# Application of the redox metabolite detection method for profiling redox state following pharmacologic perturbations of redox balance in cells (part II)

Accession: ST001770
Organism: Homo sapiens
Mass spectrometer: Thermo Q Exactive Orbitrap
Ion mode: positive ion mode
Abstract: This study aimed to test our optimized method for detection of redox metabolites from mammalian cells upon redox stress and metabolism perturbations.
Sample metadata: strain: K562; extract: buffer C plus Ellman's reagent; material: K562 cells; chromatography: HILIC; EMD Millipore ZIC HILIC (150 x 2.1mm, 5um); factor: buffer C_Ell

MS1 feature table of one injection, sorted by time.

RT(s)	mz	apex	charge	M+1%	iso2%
186	115.123	1.5e5	-	-	-
186	412.153	1.4e5	-	-	-
188	263.095	1.1e6	-	-	-
188	233.914	4.3e5	-	-	-
188	170.092	4.1e5	-	-	-
188	178.122	3.9e5	-	-	-
188	253.127	2.5e5	-	-	-
188	285.199	2.3e5	-	-	-
188	420.317	1.9e5	-	-	-
188	194.117	1.8e5	-	-	-
188	367.095	1.8e5	-	-	-
188	247.107	1.6e5	-	-	-
188	304.084	1.2e5	-	-	-
190	399.026	5.1e5	1	18	-
190	252.108	4.1e5	-	-	-
190	179.103	2.9e5	-	-	-
190	377.044	2.5e5	-	-	-
190	279.158	2.5e5	-	-	-
190	159.149	2.4e5	-	-	-
190	228.232	2.3e5	-	-	-
190	154.044	2.1e5	-	-	-
190	815.634	2.0e5	-	-	-
190	250.093	1.9e5	-	-	-
190	298.185	1.7e5	-	-	-
190	374.062	1.5e5	-	-	-
190	212.212	1.5e5	-	-	-
190	171.185	1.5e5	-	-	-
190	772.582	1.5e5	-	-	-
190	161.096	1.4e5	-	-	-
190	355.086	1.4e5	-	-	-
190	132.102	1.3e5	-	-	-
190	170.117	1.3e5	-	-	-
190	121.966	1.3e5	-	-	-
190	422.238	1.1e5	-	-	-
190	415.041	1.1e5	-	-	-
190	142.122	1.1e5	-	-	-
190	89.107	1.1e5	-	-	-
190	159.117	1.1e5	-	-	-
190	300.201	9.7e4	-	-	-
190	203.183	9.1e4	-	-	-
190	444.331	8.9e4	-	-	-
190	89.060	8.4e4	-	-	-
190	344.227	8.2e4	-	-	-
193	269.138	4.4e5	-	-	-
193	428.274	3.4e5	1	20	-
193	321.056	3.1e5	-	-	-
193	400.120	2.8e5	-	-	-
193	194.084	2.4e5	-	-	-
193	84.509	1.9e5	-	-	-
193	772.618	1.6e5	-	-	-
193	171.138	1.6e5	-	-	-
193	474.378	1.5e5	-	-	-
193	791.528	1.5e5	-	-	-
193	270.154	1.5e5	-	-	-
193	745.591	1.4e5	-	-	-
193	484.900	1.3e5	-	-	-
193	183.078	1.3e5	-	-	-
193	393.018	1.2e5	-	-	-
193	128.070	1.2e5	-	-	-
193	836.958	1.2e5	-	-	-
193	483.907	1.2e5	-	-	-
193	785.585	1.1e5	-	-	-
193	753.081	1.0e5	-	-	-
193	154.086	1.0e5	-	-	-
193	858.940	9.7e4	-	-	-
193	172.152	9.5e4	-	-	-
193	200.055	8.8e4	-	-	-
193	261.121	8.6e4	-	-	-
193	415.001	7.7e4	-	-	-
193	212.143	7.0e4	-	-	-
195	272.112	3.0e5	-	-	-
195	141.066	2.2e5	-	-	-
195	126.066	1.8e5	-	-	-
195	358.294	9.9e4	-	-	-
195	718.536	9.3e4	-	-	-
195	252.997	7.8e4	-	-	-
195	286.212	6.3e4	-	-	-
195	265.179	6.0e4	-	-	-
197	290.123	8.6e5	1	13	-
197	482.905	6.7e5	-	-	-
197	113.071	5.9e5	-	-	-
197	130.086	9.6e4	-	-	-
197	205.086	8.0e4	-	-	-
199	244.154	3.3e5	-	-	-
199	158.154	2.9e5	-	-	-
199	504.887	2.4e5	-	-	-
199	314.195	2.3e5	-	-	-
199	507.976	2.0e5	-	-	-
199	498.879	1.7e5	-	-	-
199	176.037	1.3e5	-	-	-
199	197.103	1.3e5	-	-	-
199	813.681	1.1e5	-	-	-
199	387.104	9.4e4	-	-	-
199	273.253	7.6e4	-	-	-
199	266.138	7.4e4	-	-	-
199	368.424	7.1e4	-	-	-
199	120.055	6.3e4	-	-	-
199	806.567	5.9e4	-	-	-
201	204.123	2.8e5	-	-	-
201	234.133	2.7e5	-	-	-
201	144.138	1.9e5	-	-	-
201	163.133	1.9e5	-	-	-
201	312.227	1.2e5	-	-	-
201	744.552	1.1e5	-	-	-
201	333.334	8.7e4	-	-	-
201	186.196	8.0e4	-	-	-
201	477.151	7.9e4	-	-	-
201	270.141	7.9e4	-	-	-
201	526.430	6.5e4	-	-	-
201	198.112	6.5e4	-	-	-
201	813.617	4.8e4	-	-	-
203	252.053	2.8e5	-	-	-
203	127.039	2.5e5	-	-	-
203	353.172	1.7e5	-	-	-
203	186.112	1.1e5	-	-	-
203	183.149	8.8e4	-	-	-
203	89.060	6.9e4	-	-	-
203	394.352	6.8e4	-	-	-
205	472.915	3.6e5	-	-	-
205	249.184	3.1e5	-	-	-
205	391.071	2.8e5	-	-	-
205	74.098	2.3e5	-	-	-
205	147.076	1.8e5	-	-	-
205	433.330	1.7e5	-	-	-
205	414.168	1.7e5	-	-	-
205	172.096	1.6e5	-	-	-
205	162.076	1.0e5	-	-	-
205	125.071	1.0e5	-	-	-
205	218.138	9.2e4	-	-	-
205	804.986	8.5e4	-	-	-
208	709.195	5.1e5	1	32	-
208	506.984	2.8e5	-	-	-
208	356.279	2.5e5	-	-	-
208	910.847	2.4e5	-	-	-
208	217.121	1.8e5	-	-	-
208	645.064	1.6e5	-	-	-
208	620.435	1.3e5	-	-	-
208	462.145	1.1e5	-	-	-
208	513.356	9.2e4	-	-	-
208	257.151	8.7e4	-	-	-
208	810.560	8.7e4	-	-	-
208	163.075	8.5e4	-	-	-
208	488.300	7.0e4	-	-	-
210	375.097	1.1e6	1	18	-
210	153.065	2.2e5	-	-	-
210	154.061	2.1e5	-	-	-
210	245.149	2.1e5	-	-	-
210	331.108	1.8e5	-	-	-
210	273.183	1.7e5	-	-	-
210	158.117	1.4e5	-	-	-
210	286.102	1.4e5	-	-	-
210	208.100	1.3e5	-	-	-
210	804.042	1.3e5	-	-	-
210	201.087	1.2e5	-	-	-
210	325.142	1.0e5	-	-	-
210	932.829	8.6e4	-	-	-
210	91.054	8.4e4	-	-	-
210	383.217	8.4e4	-	-	-
210	180.102	6.8e4	-	-	-
210	204.087	6.2e4	-	-	-
212	277.198	3.7e5	-	-	-
212	114.066	2.6e5	-	-	-
212	399.126	2.3e5	-	-	-
212	233.150	1.6e5	-	-	-
212	344.181	1.2e5	-	-	-
212	408.194	1.1e5	-	-	-
212	459.414	1.0e5	-	-	-
212	158.096	9.9e4	-	-	-
212	179.106	9.7e4	-	-	-
212	669.203	7.4e4	-	-	-
212	350.326	6.0e4	-	-	-
214	229.154	3.6e5	-	-	-
214	146.027	2.8e5	-	-	-
214	142.086	2.0e5	-	-	-
214	143.154	1.2e5	-	-	-
214	240.101	1.1e5	-	-	-
214	488.357	1.1e5	-	-	-
214	85.028	1.0e5	-	-	-
214	79.040	8.3e4	-	-	-
214	76.356	7.7e4	-	-	-
214	234.185	7.3e4	-	-	-
214	193.133	7.0e4	-	-	-
216	170.073	7.5e5	-	-	-
216	151.061	4.6e5	-	-	-
216	122.096	2.0e5	-	-	-
216	79.024	1.9e5	-	-	-
216	170.068	1.8e5	-	-	-
216	170.021	1.6e5	-	-	-
216	664.461	1.2e5	-	-	-
216	432.387	1.1e5	-	-	-
216	125.036	9.6e4	-	-	-
216	912.847	8.7e4	-	-	-
216	120.055	8.5e4	-	-	-
218	134.060	8.4e5	-	-	-
218	900.857	7.8e5	1	42	35
218	355.111	7.4e5	1	22	-
218	283.103	7.0e5	-	-	-
218	121.039	6.6e5	-	-	-
218	113.071	6.4e5	-	-	-
218	446.003	6.0e5	-	-	-
